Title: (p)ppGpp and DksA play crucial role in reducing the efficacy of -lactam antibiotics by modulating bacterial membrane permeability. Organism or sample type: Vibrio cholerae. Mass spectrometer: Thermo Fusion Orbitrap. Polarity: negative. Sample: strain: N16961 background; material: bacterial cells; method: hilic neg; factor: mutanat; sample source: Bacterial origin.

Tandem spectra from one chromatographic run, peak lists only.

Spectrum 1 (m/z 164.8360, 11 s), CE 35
55.0742 25
58.9940 24
73.0284 26
103.9936 28
105.0572 23
164.8358 100

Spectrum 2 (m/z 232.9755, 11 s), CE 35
59.0135 100
85.0070 8
154.9466 15
160.0741 10
205.1590 12

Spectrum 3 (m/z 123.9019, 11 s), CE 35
50.5219 54
55.6275 59
56.9419 52
63.6666 55
84.8246 66
89.3189 72
119.6773 65
123.9016 100

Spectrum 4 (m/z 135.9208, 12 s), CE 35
61.9880 100
68.5458 19
69.1109 19
90.8075 19
108.4899 23
114.9363 18

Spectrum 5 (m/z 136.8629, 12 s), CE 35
58.0127 33
81.9660 38
82.0753 39
93.0340 47
98.9805 35
99.9254 35
136.8620 100

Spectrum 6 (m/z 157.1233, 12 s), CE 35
59.0135 100

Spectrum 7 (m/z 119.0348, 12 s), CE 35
59.0135 100

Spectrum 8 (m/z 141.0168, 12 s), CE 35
59.0135 100

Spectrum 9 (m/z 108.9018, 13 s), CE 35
50.9289 78
51.6753 85
60.8801 86
64.8878 100
72.4125 81
86.9772 90
98.3181 91

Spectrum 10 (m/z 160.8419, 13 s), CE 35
59.0133 11
69.0509 9
77.8757 9
160.8417 100

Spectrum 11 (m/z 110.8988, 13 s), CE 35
63.7826 93
74.7124 84
75.3216 91
78.6047 81
90.9802 91
110.8984 100

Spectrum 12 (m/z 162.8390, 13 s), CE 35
50.7614 9
61.9879 17
72.6256 8
82.5532 9
103.2474 9
148.8788 9
162.8388 100

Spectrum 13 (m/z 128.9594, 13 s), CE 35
50.2310 86
54.8516 81
66.1686 90
67.3503 92
91.2396 96
91.6691 93
95.0687 91
105.2801 85
106.8180 92
112.5024 88
119.4559 84
120.8113 100

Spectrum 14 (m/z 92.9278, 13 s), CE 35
55.5805 39
56.7237 35
57.4415 35
59.0135 54
62.2436 38
65.0141 100
65.6137 34
66.2803 35
71.1212 44
72.8049 33
87.4037 34
91.0384 29

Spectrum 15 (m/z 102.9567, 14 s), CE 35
51.3478 62
53.3991 56
54.6019 49
59.0134 100
60.3735 46
66.7920 52
68.3676 45
78.9646 55
89.4837 57

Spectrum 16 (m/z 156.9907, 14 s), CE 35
59.0135 100

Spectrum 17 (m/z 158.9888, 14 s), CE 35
55.1564 1
55.1578 1
59.0135 100
60.0167 3
61.0176 5
86.8261 2
91.6296 2
91.6361 2
149.7699 1

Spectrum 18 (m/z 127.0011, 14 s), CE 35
59.0135 100
60.0800 8
61.9258 8
99.9201 8
108.9025 9

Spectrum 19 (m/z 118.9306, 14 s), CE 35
59.0135 100

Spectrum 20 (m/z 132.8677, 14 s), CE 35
59.0135 89
79.9641 19
85.9507 18
113.0591 19
132.8674 100

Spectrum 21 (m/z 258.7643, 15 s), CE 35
51.9290 11
78.0522 12
96.1229 11
108.9016 100
108.9054 17
110.8987 94
131.1401 13
255.0530 11

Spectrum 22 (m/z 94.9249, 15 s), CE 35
53.2516 52
55.6282 59
56.5218 51
58.7250 47
63.2922 47
67.5496 52
67.9383 54
72.6529 62
76.9695 100

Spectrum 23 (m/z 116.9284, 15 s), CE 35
59.0134 52
68.9970 18
91.9766 15
99.9254 100
106.0449 16
116.9279 50

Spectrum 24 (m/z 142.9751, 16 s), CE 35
51.1573 1
55.2038 1
57.0229 1
59.0135 100
68.3676 1
80.6050 1
86.1902 1
96.3447 1

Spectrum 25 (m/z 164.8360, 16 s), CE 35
57.9135 28
121.0288 42
159.1752 30
164.8356 100

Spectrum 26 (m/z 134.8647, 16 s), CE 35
59.0133 48
63.9170 21
134.8649 100

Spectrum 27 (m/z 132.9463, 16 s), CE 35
59.0134 100
66.0901 21
79.0310 22
81.0813 22

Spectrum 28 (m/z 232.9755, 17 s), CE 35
59.0135 100
154.9467 38
161.0609 15
162.0680 11
165.8155 10
184.0151 10
209.0012 11
223.1761 10

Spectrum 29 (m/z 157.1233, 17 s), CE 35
59.0135 100

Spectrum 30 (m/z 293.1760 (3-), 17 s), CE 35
53.8068 10
64.5061 9
68.4743 9
69.3787 9
72.5965 11
76.1737 10
77.1455 9
84.0020 10
101.8760 9
104.5437 9
110.8987 13
127.5100 10
155.8313 9
185.5410 9
220.1469 52
221.1542 100
236.1049 76
268.7639 10
415.6654 10
524.0620 11
762.2585 11
848.4619 9
